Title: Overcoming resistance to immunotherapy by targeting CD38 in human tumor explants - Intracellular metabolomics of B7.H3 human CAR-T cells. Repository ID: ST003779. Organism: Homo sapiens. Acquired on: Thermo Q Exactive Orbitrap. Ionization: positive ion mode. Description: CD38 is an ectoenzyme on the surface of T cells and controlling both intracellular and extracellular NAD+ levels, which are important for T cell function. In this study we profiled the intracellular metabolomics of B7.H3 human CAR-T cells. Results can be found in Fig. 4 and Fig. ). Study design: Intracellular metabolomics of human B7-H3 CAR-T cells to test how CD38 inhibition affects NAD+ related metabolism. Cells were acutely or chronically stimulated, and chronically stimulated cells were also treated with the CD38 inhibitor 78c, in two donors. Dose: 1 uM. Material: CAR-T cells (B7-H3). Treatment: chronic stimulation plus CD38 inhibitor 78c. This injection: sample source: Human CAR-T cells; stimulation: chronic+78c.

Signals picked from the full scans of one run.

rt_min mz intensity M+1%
7.06 276.072 5.6e6 12
7.06 127.050 5.1e6 7
7.06 347.109 3.8e6 15
7.06 184.108 3.7e6 10
7.06 212.103 3.3e6 8
7.06 167.082 2.8e6 10
7.06 154.050 2.4e6 -
7.07 369.093 4.0e6 18
7.09 77.091 8.3e6 -
7.13 157.061 3.6e7 7
7.15 118.086 2.6e7 5
7.15 88.076 1.0e7 4
7.15 170.093 6.0e6 8
7.15 202.119 2.6e6 -
7.17 124.100 4.8e7 -
7.17 77.091 1.2e7 -
7.17 72.081 2.8e6 5
7.21 146.081 6.3e7 7
7.21 303.083 8.6e6 11
7.21 84.045 3.6e6 6
7.23 120.066 1.7e8 4
7.23 278.124 2.7e6 12
7.25 102.055 1.3e7 5
7.25 75.076 5.1e6 -
7.25 121.081 4.8e6 -
7.27 84.045 3.8e6 -
7.27 103.039 3.1e6 -
7.34 116.071 1.6e8 0
7.34 117.074 9.2e6 -
7.36 122.085 3.2e8 0
7.36 75.076 1.1e7 -
7.36 70.065 3.4e6 6
7.40 121.081 1.1e7 -
7.40 117.074 8.9e6 2
7.46 257.077 5.6e6 12
7.48 175.072 3.2e6 -
7.52 83.061 3.4e6 -
7.54 247.093 3.0e7 10
7.56 256.093 3.8e8 11
7.56 212.103 3.6e7 10
7.56 245.066 9.3e6 -
7.56 184.108 5.1e6 9
7.56 122.082 3.8e6 6
7.58 130.068 5.8e6 -
7.58 166.098 4.1e6 9
7.58 104.071 3.7e6 -
7.60 263.076 3.0e7 12
7.60 257.090 3.6e6 -
7.61 187.072 4.9e6 11
7.61 156.075 3.1e6 -
7.61 285.058 2.9e6 -
7.61 115.039 2.6e6 -
7.63 192.109 7.4e7 -
7.63 174.085 1.5e7 -
7.63 182.082 1.4e7 10
7.63 191.106 4.6e6 -
7.63 136.076 4.1e6 8
7.63 165.055 3.1e6 10
7.65 145.100 1.8e7 -
7.65 130.068 6.0e6 -
7.65 127.076 3.6e6 -
7.67 83.061 3.2e6 -
7.73 189.087 9.9e6 7
7.73 171.077 4.1e6 7
7.75 217.082 1.5e7 10
7.75 120.066 1.0e7 -
7.75 202.119 6.0e6 9
7.83 234.077 3.7e6 -
7.85 162.113 8.7e7 8
7.89 146.118 1.4e7 8
7.89 236.014 2.5e6 8
7.92 89.035 3.5e6 -
7.98 230.114 6.5e6 9
8.00 274.104 4.0e7 11
8.04 104.071 6.9e6 5
8.04 156.029 5.0e6 6
8.06 155.045 7.4e6 7
8.06 175.108 2.5e6 7
8.08 195.038 5.2e6 7
8.10 229.082 7.7e6 10
8.14 219.098 6.7e6 9
8.18 166.054 9.4e6 6
8.20 232.082 5.0e6 11
8.20 168.077 4.8e6 8
8.20 173.092 4.3e6 8
8.20 261.108 3.3e6 11
8.27 172.067 3.4e7 -
8.27 154.044 3.4e6 -
8.29 118.086 8.2e6 -
8.31 74.097 6.0e6 5
8.35 203.067 1.8e7 8
8.35 185.056 6.6e6 9
8.35 167.046 2.7e6 -
8.37 180.087 1.2e8 6
8.37 187.072 1.3e7 9
8.41 214.071 1.7e7 9
8.43 277.103 6.7e6 12
8.43 178.071 4.0e6 6
8.43 203.103 2.6e6 9
8.43 250.092 2.5e6 11
8.45 258.110 6.6e6 9
8.47 217.082 1.7e7 8
8.48 275.088 6.0e6 13
8.50 244.082 5.2e7 11
8.50 155.045 6.1e6 7
8.50 114.092 3.7e6 8
8.52 132.102 1.3e7 6
8.52 143.045 2.5e6 -
8.54 212.096 7.9e7 7
8.54 274.104 5.2e6 11
8.56 239.139 4.1e6 13
8.62 202.035 1.6e7 7
8.64 319.078 8.8e6 11
8.66 192.051 2.1e7 7
8.66 219.098 6.4e6 9
8.75 446.054 4.4e6 -
8.77 713.068 1.6e7 8
8.77 717.062 8.1e6 6
8.77 709.074 7.2e6 8
8.77 338.051 5.2e6 -
8.77 499.058 5.0e6 -
8.77 340.048 4.2e6 -
8.77 444.057 4.1e6 -
8.77 497.061 3.5e6 -
8.77 501.055 3.3e6 -
8.77 448.051 3.0e6 -
8.77 336.054 2.6e6 -
8.79 711.071 1.4e7 8
8.79 83.061 3.3e6 -
8.81 120.066 1.5e7 5
8.83 102.055 3.1e6 -
8.85 125.076 2.7e7 -
8.85 233.077 1.2e7 7
8.85 107.066 4.0e6 -
8.85 78.067 2.7e6 -
8.85 215.066 2.3e6 -
8.87 165.088 1.7e8 -
8.87 156.077 4.3e7 7
8.87 362.084 4.1e7 10
8.87 118.079 2.9e7 -
8.87 125.076 2.3e7 -
8.87 440.062 1.3e7 16
8.87 361.088 9.8e6 -
8.87 284.107 7.7e6 9
8.87 164.085 6.1e6 -
8.87 110.071 6.0e6 5
8.87 439.065 3.4e6 -
8.87 244.093 2.9e6 -
8.89 164.091 2.9e6 15
8.91 258.110 9.6e8 9
8.91 132.077 1.0e8 4
8.91 336.088 1.7e7 9
8.91 184.074 6.0e6 7
8.91 90.055 5.2e6 -
8.91 105.111 4.2e6 -
8.91 259.108 3.3e6 -
8.91 125.000 3.3e6 -
8.93 441.164 6.7e7 20
8.93 94.062 4.0e6 -
8.94 280.092 1.0e7 9
8.96 432.144 2.4e6 -
8.98 104.107 1.1e8 0
8.98 132.066 3.2e7 6
9.04 104.107 1.1e8 6
9.04 94.062 1.3e7 -
9.04 90.055 1.0e7 5
9.04 129.066 5.9e6 6
9.04 309.130 2.6e6 12
9.06 156.077 1.6e7 -
9.08 275.088 1.4e7 11
9.12 104.071 4.2e6 -
9.14 156.077 1.7e7 -
9.14 132.102 1.5e7 -
9.14 114.092 4.8e6 -
9.19 146.093 8.8e6 6
9.21 348.071 2.9e6 12
9.23 197.092 4.1e6 10
9.31 147.077 1.4e8 0
9.31 130.050 1.2e8 6
9.31 148.080 7.8e6 2
9.31 84.045 5.3e6 5
9.33 249.108 5.8e7 9
9.33 664.118 5.2e6 27
9.33 171.077 4.0e6 9
9.35 123.056 5.0e6 8
9.41 126.022 2.6e7 2
9.43 360.151 3.6e6 12
9.45 365.106 1.7e7 13
9.45 133.061 1.3e7 4
9.45 95.061 3.5e6 6
9.47 423.112 1.9e7 15
9.47 420.108 3.5e6 18
9.48 90.055 6.2e6 3
9.52 132.102 2.0e7 6
9.52 118.086 6.6e6 6
9.52 114.092 5.8e6 8
9.54 263.088 1.9e7 9
9.54 274.104 3.2e6 11
9.54 191.067 2.4e6 -
9.56 104.071 1.3e7 4
9.56 144.077 4.2e6 6
9.60 302.099 4.4e6 13
9.70 308.091 1.6e7 10
9.70 311.095 9.2e6 9
9.72 83.061 2.7e6 -
9.74 106.050 9.7e6 3
9.74 266.124 4.6e6 10
9.76 110.057 4.6e6 -
9.76 84.045 2.8e6 -
9.76 399.145 2.6e6 18
9.77 216.063 4.0e6 6
9.79 118.086 5.4e6 -
9.81 102.055 5.5e6 -
9.83 234.077 2.4e6 -
9.85 148.061 1.8e8 6
9.85 130.050 5.5e7 5
9.85 154.075 2.8e7 -
9.85 136.064 8.7e6 -
9.87 184.074 1.5e8 5
9.87 84.045 8.1e6 4
9.87 262.051 7.6e6 4
9.93 176.103 3.8e6 5
9.93 159.077 3.4e6 9
9.95 125.071 4.2e6 8
9.97 134.045 2.6e6 -
9.97 139.055 2.4e6 -
10.03 104.071 3.1e6 -
10.05 134.045 8.0e6 5
10.05 139.056 5.5e6 -
10.06 273.120 3.6e6 11
10.08 230.114 1.0e7 10
10.08 118.086 5.6e6 -
10.12 321.093 1.6e7 12
10.12 428.037 4.3e6 11
10.12 360.151 2.7e6 13
10.18 120.066 6.6e6 -
10.18 104.071 3.0e6 -
10.24 118.086 5.7e6 -
10.28 166.071 3.5e8 6
10.28 270.045 2.8e6 -
10.28 154.098 2.7e6 8
10.28 188.053 2.7e6 6
10.30 120.066 9.5e6 5
10.30 231.098 3.1e6 13
10.32 248.124 9.1e6 9
10.43 230.066 1.2e7 11
10.43 303.083 2.8e6 12
10.55 260.077 4.6e6 11
10.55 155.082 4.3e6 8
10.57 241.031 2.4e6 6
10.59 249.046 1.7e7 -
10.64 275.088 3.5e6 10
10.70 314.109 2.3e6 10
10.72 128.034 5.5e6 -
10.72 207.062 2.4e6 7
10.76 143.045 2.5e6 6
10.78 172.024 6.1e6 7
10.94 347.073 2.7e6 9
10.96 508.004 7.4e6 12
10.98 230.114 5.3e6 10
10.98 104.071 4.3e6 -
11.05 337.172 8.0e6 12
11.19 166.071 9.9e6 -
11.29 184.108 8.0e6 -
11.29 136.062 3.4e6 5
11.48 236.124 2.4e6 8
11.66 166.071 4.8e6 -
11.68 177.087 1.8e7 7
11.68 710.079 2.6e6 5
11.70 709.936 2.5e6 -
11.80 166.071 4.0e6 -
11.95 347.073 4.3e6 12
11.97 307.077 4.9e6 11
11.97 166.071 4.2e6 -
11.97 619.168 3.4e6 18
12.50 230.114 2.8e6 10
12.54 116.071 1.5e7 6
12.54 133.097 1.3e7 6
12.54 115.087 4.2e6 5
13.14 101.071 1.2e7 -
13.20 101.071 1.9e7 -
13.26 118.086 5.6e6 -
13.31 177.087 3.8e7 7
13.31 145.061 4.5e6 -
13.41 101.071 3.7e7 5
13.47 104.071 2.7e6 -
13.49 155.127 1.5e7 -
13.59 100.087 9.0e6 -
13.59 147.113 5.4e6 7
13.59 130.087 3.3e6 6
13.61 155.127 2.5e7 -
13.61 137.104 1.3e7 -
13.73 104.071 2.6e6 -
13.75 100.087 1.2e7 5
14.08 175.119 8.8e7 6
14.12 185.128 1.4e8 0
14.14 184.124 7.0e6 -
14.22 118.086 5.4e6 -
15.01 104.071 2.4e6 -
15.69 118.086 5.1e6 -
16.47 124.087 6.2e6 6
16.47 98.072 3.6e6 -
16.71 124.087 3.3e6 7
16.75 165.087 3.3e6 -
16.89 165.087 4.7e6 -
16.89 128.954 2.4e6 -
16.93 124.087 2.4e6 7
17.05 165.087 8.9e6 -
17.15 165.087 1.6e7 -
17.15 128.954 3.4e6 -
17.35 186.222 7.9e6 14
17.35 130.159 3.0e6 9
17.39 171.113 2.6e6 -
17.45 118.086 4.7e6 -
17.45 166.091 4.2e6 -
17.49 124.087 2.7e6 -
17.53 165.087 7.3e7 -
17.67 130.958 2.6e6 -
17.69 128.949 3.7e6 -
17.69 128.950 2.9e6 -
17.74 124.087 2.4e6 -
17.82 128.959 5.2e6 -
17.82 716.831 4.4e6 13
17.82 212.936 2.9e6 -
17.84 318.900 2.2e7 -
17.84 402.883 2.0e7 5
17.84 424.865 2.0e7 5
17.84 508.848 1.1e7 9
17.84 486.865 1.0e7 7
17.84 570.848 9.7e6 7
17.84 676.812 7.0e6 9
17.84 632.848 5.9e6 9
17.84 698.793 5.8e6 -
17.84 548.867 5.3e6 -
17.84 526.884 5.0e6 -
17.84 738.813 4.5e6 -
17.84 906.778 3.0e6 15
17.86 128.954 6.1e8 1
17.86 274.910 1.7e8 2
17.86 340.882 9.8e7 4
17.86 168.946 6.4e7 1
17.86 380.875 6.2e7 4
17.86 446.847 4.2e7 6
17.86 486.840 2.3e7 5
17.86 552.812 2.0e7 6
17.86 208.939 1.4e7 -
17.86 358.893 9.3e6 -
17.86 296.918 8.5e6 5
17.86 636.793 7.5e6 8
17.86 654.830 7.1e6 10
17.86 592.804 6.7e6 8
17.86 658.776 6.3e6 -
17.86 420.868 5.1e6 -
17.86 804.759 3.7e6 11
17.86 354.896 3.2e6 -
17.86 884.795 2.7e6 14
17.88 234.918 1.9e8 3
17.88 252.929 1.1e7 6
17.88 314.903 8.7e6 4
17.88 530.830 8.3e6 -
17.88 592.830 8.0e6 7
17.88 614.811 6.9e6 9
17.88 464.884 6.6e6 7
17.88 720.776 3.7e6 8
17.88 822.795 3.5e6 20
17.88 782.777 3.5e6 13
17.88 800.813 3.3e6 13
17.88 398.886 3.1e6 -
17.88 764.739 2.9e6 12
17.88 760.794 2.5e6 -
17.90 128.950 3.5e6 -
18.20 290.885 3.1e6 -
18.22 186.222 8.4e6 -
18.22 250.892 4.2e6 2
18.22 130.159 2.6e6 -
18.24 144.928 1.6e7 -
18.36 160.902 2.8e6 2
18.76 172.134 2.4e6 -
18.90 124.087 5.9e6 -
19.07 124.087 2.6e6 -
19.09 128.954 6.6e6 -
19.41 118.086 4.7e6 -
19.55 130.159 2.8e6 -
19.98 212.096 1.7e7 -
19.98 132.102 7.0e6 6
19.98 171.113 2.9e6 -
19.98 130.159 2.7e6 -
